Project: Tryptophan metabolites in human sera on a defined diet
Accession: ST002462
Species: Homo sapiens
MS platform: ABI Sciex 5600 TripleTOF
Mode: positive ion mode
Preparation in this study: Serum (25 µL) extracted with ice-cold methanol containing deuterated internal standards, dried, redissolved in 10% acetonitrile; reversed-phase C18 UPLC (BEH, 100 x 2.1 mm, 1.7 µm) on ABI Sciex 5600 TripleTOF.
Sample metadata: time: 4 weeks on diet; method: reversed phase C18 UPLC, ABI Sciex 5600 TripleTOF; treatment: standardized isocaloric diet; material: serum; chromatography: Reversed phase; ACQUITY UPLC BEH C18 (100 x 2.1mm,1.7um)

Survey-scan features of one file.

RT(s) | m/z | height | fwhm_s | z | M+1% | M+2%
610 | 110.069 | 8.6e1 | 85 | - | - | -
610 | 91.511 | 6.6e1 | 32 | - | - | -
610 | 189.145 | 4.7e1 | 23 | - | - | -
612 | 383.336 | 4.2e2 | 18 | - | - | -
612 | 193.141 | 1.9e2 | 55 | - | - | -
612 | 305.191 | 1.8e2 | 25 | - | - | -
612 | 267.188 | 1.1e2 | 60 | - | - | -
612 | 141.104 | 7.1e1 | 67 | - | - | -
614 | 477.359 | 3.5e2 | 16 | - | - | -
614 | 267.150 | 3.3e2 | 14 | - | - | -
614 | 299.172 | 3.1e2 | 34 | - | - | -
614 | 355.110 | 2.0e2 | 55 | - | - | -
614 | 300.177 | 1.9e2 | 28 | - | - | -
614 | 101.971 | 1.8e2 | 28 | - | - | -
614 | 129.080 | 1.7e2 | 46 | - | - | -
614 | 172.150 | 1.2e2 | 23 | - | - | -
614 | 123.091 | 1.2e2 | 34 | - | - | -
614 | 158.132 | 1.1e2 | 55 | - | - | -
614 | 125.975 | 1.0e2 | 57 | - | - | -
614 | 141.001 | 8.5e1 | 28 | - | - | -
614 | 101.948 | 8.2e1 | 18 | - | - | -
614 | 145.061 | 7.3e1 | 23 | - | - | -
614 | 83.054 | 5.5e1 | 23 | - | - | -
614 | 81.942 | 5.5e1 | 9 | - | - | -
614 | 171.013 | 5.3e1 | 18 | - | - | -
616 | 334.273 | 4.3e2 | 37 | - | - | -
616 | 297.164 | 2.1e2 | 18 | - | - | -
616 | 392.334 | 1.6e2 | 18 | - | - | -
616 | 271.183 | 1.5e2 | 18 | - | - | -
616 | 293.169 | 1.5e2 | 18 | - | - | -
616 | 309.203 | 1.1e2 | 23 | - | - | -
616 | 395.376 | 1.1e2 | 28 | - | - | -
616 | 271.293 | 8.6e1 | 18 | - | - | -
616 | 113.043 | 7.0e1 | 37 | - | - | -
616 | 86.102 | 6.6e1 | 92 | - | - | -
616 | 217.180 | 5.2e1 | 21 | - | - | -
621 | 295.184 | 5.8e2 | 21 | - | - | -
621 | 98.969 | 5.4e2 | 44 | - | - | -
621 | 255.187 | 4.0e2 | 18 | - | - | -
621 | 114.101 | 2.4e2 | 48 | - | - | -
621 | 276.262 | 2.1e2 | 28 | - | - | -
621 | 69.998 | 2.0e2 | 48 | - | - | -
621 | 381.322 | 7.0e1 | 18 | - | - | -
623 | 383.248 | 4.0e2 | 11 | - | - | -
623 | 129.066 | 4.0e2 | 11 | - | - | -
623 | 136.074 | 3.8e2 | 51 | - | - | -
623 | 273.199 | 3.6e2 | 16 | - | - | -
623 | 220.135 | 3.6e2 | 53 | - | - | -
623 | 143.972 | 3.5e2 | 48 | - | - | -
623 | 108.089 | 3.3e2 | 48 | - | - | -
623 | 187.078 | 2.8e2 | 32 | - | - | -
623 | 169.102 | 2.7e2 | 23 | - | - | -
623 | 121.038 | 2.5e2 | 23 | - | - | -
623 | 249.136 | 2.4e2 | 18 | - | - | -
623 | 274.121 | 2.0e2 | 14 | - | - | -
623 | 95.093 | 2.0e2 | 32 | - | - | -
623 | 128.980 | 2.0e2 | 18 | - | - | -
623 | 97.961 | 1.8e2 | 48 | - | - | -
623 | 105.079 | 1.8e2 | 18 | - | - | -
623 | 125.997 | 1.7e2 | 16 | - | - | -
623 | 348.255 | 1.7e2 | 14 | - | - | -
623 | 182.979 | 1.6e2 | 23 | - | - | -
623 | 197.102 | 1.5e2 | 30 | - | - | -
623 | 265.170 | 1.5e2 | 21 | - | - | -
623 | 140.106 | 1.3e2 | 30 | - | - | -
623 | 172.993 | 1.3e2 | 37 | - | - | -
623 | 327.114 | 1.2e2 | 90 | - | - | -
623 | 258.124 | 1.2e2 | 23 | - | - | -
623 | 94.072 | 1.2e2 | 44 | - | - | -
623 | 167.088 | 9.8e1 | 23 | - | - | -
623 | 133.040 | 8.8e1 | 18 | - | - | -
626 | 161.148 | 4.9e2 | 9 | - | - | -
626 | 283.205 | 1.9e2 | 14 | - | - | -
626 | 163.126 | 1.5e2 | 9 | - | - | -
626 | 280.193 | 8.0e1 | 18 | - | - | -
626 | 137.108 | 6.6e1 | 37 | - | - | -
628 | 151.089 | 4.6e2 | 23 | - | - | -
628 | 247.159 | 4.0e2 | 9 | - | - | -
628 | 173.095 | 3.2e2 | 51 | - | - | -
628 | 351.272 | 2.0e2 | 18 | - | - | -
628 | 263.156 | 2.0e2 | 14 | - | - | -
628 | 137.075 | 1.4e2 | 23 | - | - | -
628 | 188.074 | 1.3e2 | 44 | - | - | -
628 | 137.144 | 1.3e2 | 14 | - | - | -
628 | 223.086 | 1.2e2 | 9 | - | - | -
628 | 132.015 | 1.2e2 | 44 | - | - | -
628 | 133.112 | 1.1e2 | 39 | - | - | -
628 | 130.097 | 9.8e1 | 37 | - | - | -
628 | 158.169 | 9.6e1 | 18 | - | - | -
628 | 144.079 | 8.8e1 | 18 | - | - | -
628 | 157.136 | 8.4e1 | 14 | - | - | -
628 | 111.053 | 7.6e1 | 37 | - | - | -
628 | 116.082 | 6.2e1 | 23 | - | - | -
630 | 235.194 | 2.0e2 | 39 | - | - | -
630 | 253.168 | 2.0e2 | 32 | - | - | -
630 | 306.238 | 1.2e2 | 34 | - | - | -
630 | 145.967 | 8.8e1 | 16 | - | - | -
630 | 169.138 | 8.0e1 | 18 | - | - | -
630 | 191.124 | 7.5e1 | 25 | - | - | -
630 | 265.209 | 6.6e1 | 28 | - | - | -
